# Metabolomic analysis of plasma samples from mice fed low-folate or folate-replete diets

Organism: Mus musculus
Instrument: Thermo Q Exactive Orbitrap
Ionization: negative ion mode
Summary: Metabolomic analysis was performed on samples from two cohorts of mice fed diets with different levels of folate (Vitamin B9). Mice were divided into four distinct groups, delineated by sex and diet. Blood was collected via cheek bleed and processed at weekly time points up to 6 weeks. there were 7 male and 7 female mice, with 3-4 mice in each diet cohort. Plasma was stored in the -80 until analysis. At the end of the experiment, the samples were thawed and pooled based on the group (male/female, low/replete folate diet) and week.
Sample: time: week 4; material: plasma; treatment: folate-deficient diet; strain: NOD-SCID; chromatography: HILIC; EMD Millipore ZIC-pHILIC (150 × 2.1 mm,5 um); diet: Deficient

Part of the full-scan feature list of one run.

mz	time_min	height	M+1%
402.889	4.56	2.1e4	-
187.108	4.56	2.0e4	-
400.055	4.58	7.2e4	-
200.093	4.58	3.8e4	-
185.013	4.58	3.8e4	-
322.078	4.58	2.8e4	-
319.900	4.58	2.3e4	-
207.103	4.58	2.0e4	-
297.154	4.58	1.9e4	-
385.166	4.60	1.9e4	-
293.117	4.62	2.7e4	-
399.059	4.62	2.3e4	-
219.088	4.62	2.2e4	-
124.041	4.62	2.2e4	-
462.856	4.62	2.2e4	-
189.005	4.62	2.1e4	-
348.043	4.64	1.7e5	13
174.078	4.64	1.3e5	-
110.976	4.64	9.3e4	-
188.093	4.64	4.9e4	-
155.002	4.64	4.2e4	-
392.070	4.64	3.8e4	-
99.009	4.64	3.4e4	-
256.156	4.66	4.0e4	-
135.030	4.66	2.0e4	-
671.469	4.66	1.9e4	-
472.974	4.68	3.7e4	-
296.878	4.68	1.9e4	-
336.871	4.68	1.8e4	-
221.031	4.70	1.0e5	-
394.997	4.70	2.3e4	-
112.052	4.72	1.9e5	-
94.984	4.74	3.3e4	-
149.046	4.74	3.0e4	-
164.058	4.74	2.1e4	-
88.004	4.74	1.9e4	-
117.020	4.76	1.4e5	-
371.067	4.78	2.0e4	-
461.161	4.80	3.7e4	-
110.036	4.80	2.3e4	-
144.031	4.80	1.8e4	-
413.880	4.82	1.9e4	-
147.067	4.84	4.6e4	-
174.056	4.84	3.7e4	-
420.856	4.84	2.4e4	-
241.072	4.84	2.4e4	-
225.078	4.84	2.1e4	-
160.062	4.86	2.6e4	-
518.851	4.90	2.4e4	-
137.987	4.94	1.8e4	-
82.954	4.98	7.2e4	-
88.041	4.98	3.6e4	-
84.951	4.98	2.5e4	-
111.020	5.00	1.9e5	-
147.046	5.00	1.7e5	-
204.065	5.00	5.6e4	-
200.174	5.00	3.2e4	-
214.092	5.00	3.0e4	-
265.045	5.00	2.7e4	-
351.134	5.02	1.0e5	19
408.142	5.02	7.5e4	-
156.076	5.02	7.4e4	-
243.063	5.04	8.7e4	-
375.161	5.04	6.2e4	-
425.014	5.04	5.1e4	-
130.051	5.04	5.0e4	-
180.034	5.04	3.2e4	-
416.015	5.04	3.1e4	-
283.802	5.04	2.2e4	-
242.104	5.04	1.9e4	-
361.161	5.06	1.0e5	-
163.041	5.06	4.4e4	-
418.169	5.06	3.7e4	-
385.188	5.06	3.6e4	-
371.188	5.06	2.8e4	-
164.065	5.06	2.6e4	-
173.096	5.08	1.4e5	-
135.045	5.08	6.9e4	-
180.103	5.08	2.5e4	-
140.011	5.08	2.3e4	-
246.082	5.08	2.1e4	-
425.121	5.08	1.8e4	-
174.041	5.10	3.2e4	-
410.043	5.10	2.4e4	-
347.062	5.12	2.9e4	-
138.988	5.12	2.0e4	-
420.185	5.12	2.0e4	-
227.166	5.12	2.0e4	-
262.146	5.12	1.8e4	-
245.078	5.14	1.9e5	-
267.060	5.14	3.6e4	-
135.971	5.14	3.4e4	-
264.001	5.14	3.2e4	-
410.158	5.14	3.1e4	-
136.041	5.14	1.8e4	-
363.003	5.16	4.2e4	-
427.030	5.16	3.6e4	-
260.130	5.16	2.1e4	-
210.045	5.16	1.9e4	-
417.962	5.16	1.8e4	-
355.017	5.18	8.2e4	-
240.125	5.18	2.3e4	-
199.135	5.18	1.8e4	-
159.030	5.20	2.3e4	-
303.766	5.20	1.9e4	-
144.067	5.22	2.1e4	-
138.942	5.22	1.9e4	-
142.051	5.24	5.6e4	-
166.062	5.24	2.5e4	-
326.126	5.24	2.0e4	-
178.055	5.24	1.9e4	-
198.078	5.24	1.8e4	-
93.019	5.24	1.8e4	-
223.109	5.24	1.8e4	-
167.035	5.26	2.8e4	-
209.828	5.26	2.0e4	-
244.120	5.28	2.6e4	-
155.002	5.28	1.8e4	-
215.129	5.30	6.9e4	-
297.918	5.30	4.3e4	-
123.045	5.30	3.8e4	-
332.049	5.30	2.7e4	-
141.056	5.30	2.0e4	-
153.031	5.30	1.9e4	-
269.067	5.32	2.4e4	-
166.062	5.32	2.3e4	-
91.040	5.34	1.9e5	-
141.003	5.34	3.4e4	-
172.062	5.34	2.9e4	-
127.052	5.34	2.3e4	-
172.001	5.34	2.1e4	-
286.913	5.34	1.8e4	-
117.037	5.36	6.5e4	-
226.084	5.36	4.5e4	-
311.169	5.36	4.0e4	-
467.142	5.38	5.9e4	-
133.051	5.38	3.4e4	-
170.834	5.38	2.7e4	-
412.075	5.38	1.8e4	-
395.870	5.40	3.5e4	-
309.102	5.40	2.6e4	-
861.556	5.40	2.4e4	-
139.077	5.40	2.3e4	-
199.062	5.40	2.1e4	-
97.030	5.40	1.8e4	-
396.866	5.42	1.2e5	27
263.024	5.42	6.4e4	-
208.935	5.42	3.9e4	-
357.885	5.42	2.8e4	-
137.941	5.42	2.6e4	-
219.165	5.42	2.1e4	-
207.103	5.42	2.1e4	-
415.877	5.42	1.9e4	-
174.963	5.44	2.6e4	-
458.841	5.44	2.1e4	-
358.881	5.46	9.6e4	27
253.120	5.46	1.9e4	-
210.932	5.46	1.8e4	-
298.762	5.46	1.8e4	-
370.870	5.48	3.8e4	-
285.800	5.48	2.9e4	-
473.847	5.48	2.7e4	-
474.844	5.50	1.0e5	35
166.049	5.50	3.3e4	-
184.962	5.50	1.8e4	-
278.929	5.52	2.0e4	-
254.907	5.52	2.0e4	-
184.098	5.52	1.8e4	-
411.091	5.54	9.2e4	-
325.185	5.54	5.5e4	-
126.905	5.54	2.1e4	-
859.540	5.54	2.1e4	-
534.811	5.54	1.9e4	-
419.012	5.56	7.0e4	-
202.109	5.56	4.4e4	-
234.933	5.56	2.0e4	-
160.062	5.58	1.4e5	-
398.874	5.58	3.2e4	-
476.841	5.58	2.6e4	-
282.110	5.58	1.9e4	-
274.881	5.58	1.8e4	-
207.078	5.60	6.3e4	-
381.044	5.60	5.2e4	-
144.046	5.60	4.2e4	-
146.061	5.60	3.4e4	-
292.141	5.60	3.3e4	-
199.955	5.60	3.0e4	-
190.051	5.62	5.8e4	-
204.914	5.62	5.7e4	-
491.992	5.62	4.3e4	-
103.015	5.62	4.0e4	-
152.036	5.62	3.5e4	-
130.083	5.62	3.5e4	-
154.051	5.62	2.4e4	-
78.967	5.62	2.3e4	-
314.888	5.62	2.1e4	-
125.900	5.64	1.4e5	-
115.021	5.64	9.1e4	-
414.877	5.64	6.3e4	-
94.984	5.64	5.4e4	-
